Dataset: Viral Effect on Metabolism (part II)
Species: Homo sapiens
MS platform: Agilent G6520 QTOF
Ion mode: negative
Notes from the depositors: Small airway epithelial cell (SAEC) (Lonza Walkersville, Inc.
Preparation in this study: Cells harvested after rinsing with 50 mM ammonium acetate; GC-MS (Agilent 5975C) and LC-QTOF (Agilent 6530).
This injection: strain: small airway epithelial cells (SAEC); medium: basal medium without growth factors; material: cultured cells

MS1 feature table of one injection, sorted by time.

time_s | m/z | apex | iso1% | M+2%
804 | 503.283 | 2.1e3 | - | -
804 | 663.354 | 1.9e3 | - | -
804 | 530.302 | 1.5e3 | - | -
804 | 130.995 | 1.3e3 | - | -
805 | 513.288 | 2.2e3 | - | -
805 | 450.312 | 2.0e3 | - | -
805 | 502.255 | 1.6e3 | - | -
806 | 460.300 | 2.2e3 | - | -
806 | 495.270 | 1.3e3 | 44 | -
806 | 565.316 | 1.3e3 | - | -
807 | 359.201 | 1.4e3 | - | -
807 | 502.345 | 1.4e3 | - | -
808 | 635.359 | 2.3e3 | - | -
808 | 505.277 | 1.4e3 | - | -
808 | 377.188 | 1.4e3 | - | -
808 | 132.027 | 1.4e3 | - | -
808 | 485.257 | 1.3e3 | - | -
809 | 488.282 | 3.2e3 | - | -
809 | 475.300 | 2.7e3 | - | -
809 | 418.253 | 2.3e3 | - | -
809 | 462.279 | 2.2e3 | - | -
809 | 227.202 | 2.1e3 | - | -
809 | 472.255 | 2.0e3 | - | -
809 | 404.231 | 1.8e3 | - | -
809 | 273.240 | 1.6e3 | - | -
809 | 263.103 | 1.5e3 | - | -
809 | 501.270 | 1.5e3 | - | -
809 | 248.049 | 1.4e3 | - | -
810 | 515.293 | 2.8e3 | - | -
810 | 531.293 | 1.4e3 | - | -
810 | 409.278 | 1.3e3 | - | -
811 | 242.080 | 4.1e3 | - | -
811 | 244.058 | 4.0e3 | - | -
811 | 261.127 | 1.9e3 | - | -
811 | 662.372 | 1.7e3 | - | -
811 | 167.035 | 1.4e3 | - | -
811 | 499.276 | 1.4e3 | - | -
811 | 664.352 | 1.2e3 | - | -
811 | 486.260 | 1.2e3 | - | -
811 | 260.007 | 1.2e3 | - | -
812 | 463.280 | 2.7e3 | - | -
812 | 78.960 | 2.6e3 | - | -
812 | 503.282 | 2.4e3 | 47 | -
812 | 253.070 | 2.3e3 | - | -
812 | 471.265 | 2.0e3 | - | -
812 | 390.133 | 1.3e3 | - | -
813 | 334.144 | 2.1e3 | - | -
813 | 529.285 | 1.7e3 | - | -
813 | 276.222 | 1.5e3 | - | -
813 | 95.963 | 1.4e3 | - | -
813 | 491.279 | 1.4e3 | - | -
814 | 220.066 | 2.9e3 | - | -
814 | 517.286 | 2.6e3 | - | -
814 | 345.089 | 1.8e3 | - | -
814 | 444.246 | 1.8e3 | - | -
814 | 375.182 | 1.8e3 | - | -
814 | 297.201 | 1.6e3 | - | -
814 | 277.056 | 1.6e3 | - | -
814 | 446.258 | 1.6e3 | - | -
814 | 540.312 | 1.2e3 | - | -
815 | 245.108 | 1.4e3 | - | -
815 | 661.369 | 1.3e3 | - | -
816 | 271.025 | 2.3e3 | - | -
816 | 365.107 | 1.5e3 | - | -
816 | 253.215 | 1.3e3 | - | -
817 | 497.277 | 1.4e3 | - | -
818 | 688.948 | 3.0e3 | - | -
818 | 450.311 | 2.1e3 | - | -
818 | 511.279 | 1.6e3 | - | -
819 | 499.283 | 1.3e3 | - | -
819 | 415.272 | 1.2e3 | - | -
820 | 530.965 | 3.6e3 | - | -
820 | 477.320 | 1.7e3 | - | -
821 | 580.963 | 2.6e3 | - | -
821 | 490.294 | 1.7e3 | - | -
821 | 309.082 | 1.3e3 | - | -
823 | 417.270 | 2.7e3 | - | -
823 | 474.270 | 1.8e3 | - | -
823 | 230.993 | 1.7e3 | - | -
823 | 445.280 | 1.7e3 | - | -
823 | 194.941 | 1.6e3 | - | -
823 | 330.982 | 1.5e3 | - | -
823 | 665.338 | 1.2e3 | - | -
824 | 588.955 | 3.7e3 | - | -
824 | 480.970 | 3.2e3 | - | -
824 | 490.289 | 2.0e3 | - | -
824 | 271.081 | 1.9e3 | - | -
824 | 516.293 | 1.6e3 | - | -
824 | 574.953 | 1.5e3 | - | -
824 | 310.882 | 1.2e3 | - | -
824 | 210.915 | 1.2e3 | - | -
825 | 188.939 | 4.2e3 | - | -
826 | 263.039 | 2.3e3 | - | -
826 | 511.286 | 1.5e3 | - | -
827 | 255.025 | 2.0e3 | - | -
827 | 236.864 | 1.4e3 | - | -
827 | 436.279 | 1.3e3 | - | -
828 | 445.273 | 1.6e3 | - | -
828 | 603.346 | 1.3e3 | - | -
829 | 488.283 | 2.5e3 | - | -
830 | 253.070 | 2.3e3 | - | -
830 | 318.147 | 1.6e3 | - | -
830 | 215.036 | 1.5e3 | - | -
830 | 235.180 | 1.4e3 | - | -
831 | 430.973 | 2.7e3 | - | -
831 | 274.053 | 2.2e3 | - | -
831 | 351.094 | 2.2e3 | - | -
831 | 271.077 | 1.8e3 | - | -
831 | 244.906 | 1.6e3 | - | -
831 | 406.248 | 1.4e3 | - | -
831 | 326.851 | 1.3e3 | - | -
831 | 254.024 | 1.3e3 | - | -
832 | 538.959 | 3.2e3 | - | -
832 | 663.362 | 1.7e3 | - | -
832 | 260.882 | 1.5e3 | - | -
832 | 420.251 | 1.5e3 | - | -
832 | 277.054 | 1.4e3 | - | -
832 | 176.982 | 1.4e3 | - | -
833 | 263.037 | 2.4e3 | - | -
833 | 60.994 | 1.8e3 | - | -
834 | 347.211 | 2.2e3 | - | -
834 | 497.275 | 1.7e3 | - | -
834 | 501.267 | 1.7e3 | - | -
834 | 397.153 | 1.6e3 | - | -
834 | 531.288 | 1.6e3 | - | -
834 | 235.183 | 1.4e3 | - | -
835 | 503.279 | 2.1e3 | - | -
835 | 192.070 | 2.0e3 | - | -
835 | 174.960 | 1.9e3 | - | -
835 | 583.351 | 1.8e3 | - | -
835 | 445.282 | 1.7e3 | - | -
835 | 230.997 | 1.6e3 | - | -
835 | 533.265 | 1.2e3 | - | -
836 | 414.253 | 2.4e3 | - | -
836 | 253.066 | 2.1e3 | - | -
836 | 255.026 | 2.1e3 | - | -
836 | 377.186 | 1.5e3 | - | -
836 | 624.403 | 1.4e3 | - | -
837 | 511.272 | 1.9e3 | - | -
837 | 180.989 | 1.8e3 | - | -
837 | 592.329 | 1.7e3 | 51 | -
837 | 530.305 | 1.6e3 | - | -
837 | 156.950 | 1.4e3 | - | -
837 | 281.248 | 1.4e3 | - | -
837 | 361.189 | 1.3e3 | - | -
838 | 313.080 | 2.1e3 | - | -
839 | 591.336 | 2.4e3 | - | -
839 | 262.075 | 2.0e3 | - | -
839 | 210.914 | 1.7e3 | - | -
839 | 365.110 | 1.7e3 | - | -
840 | 446.256 | 1.6e3 | - | -
840 | 236.862 | 1.5e3 | - | -
840 | 495.269 | 1.5e3 | - | -
841 | 419.257 | 1.5e3 | - | -
841 | 409.280 | 1.3e3 | - | -
842 | 296.086 | 1.7e3 | - | -
842 | 388.133 | 1.5e3 | - | -
842 | 624.406 | 1.5e3 | - | -
843 | 473.283 | 4.2e3 | - | -
843 | 517.290 | 1.9e3 | - | -
843 | 600.376 | 1.3e3 | - | -
844 | 529.286 | 1.5e3 | - | -
844 | 318.148 | 1.5e3 | - | -
845 | 755.456 | 1.8e3 | - | -
845 | 540.313 | 1.5e3 | - | -
845 | 253.217 | 1.4e3 | - | -
846 | 445.277 | 1.8e3 | - | -
846 | 446.251 | 1.4e3 | - | -
846 | 619.335 | 1.2e3 | - | -
847 | 511.279 | 2.0e3 | 36 | -
847 | 446.263 | 1.8e3 | - | -
848 | 297.204 | 1.5e3 | - | -
849 | 583.348 | 1.9e3 | - | -
849 | 309.082 | 1.5e3 | - | -
849 | 625.396 | 1.4e3 | - | -
849 | 258.921 | 1.3e3 | - | -
850 | 463.288 | 3.0e3 | - | -
850 | 205.054 | 2.7e3 | - | -
850 | 289.116 | 2.5e3 | - | -
850 | 325.020 | 2.0e3 | - | -
850 | 430.249 | 1.7e3 | - | -
850 | 502.250 | 1.7e3 | - | -
850 | 195.036 | 1.5e3 | - | -
850 | 533.260 | 1.4e3 | - | -
850 | 359.199 | 1.3e3 | - | -
851 | 325.022 | 1.9e3 | - | -
851 | 248.051 | 1.4e3 | - | -
851 | 502.349 | 1.3e3 | - | -
852 | 263.039 | 2.8e3 | - | -
852 | 365.228 | 2.6e3 | - | -
852 | 339.033 | 1.7e3 | - | -
852 | 565.322 | 1.5e3 | - | -
853 | 514.300 | 3.5e3 | - | -
853 | 254.023 | 1.6e3 | - | -
855 | 472.255 | 1.9e3 | - | -
855 | 116.073 | 1.3e3 | - | -
856 | 263.103 | 2.0e3 | - | -
856 | 236.861 | 1.3e3 | - | -
856 | 665.333 | 1.3e3 | - | -
857 | 499.281 | 1.6e3 | - | -
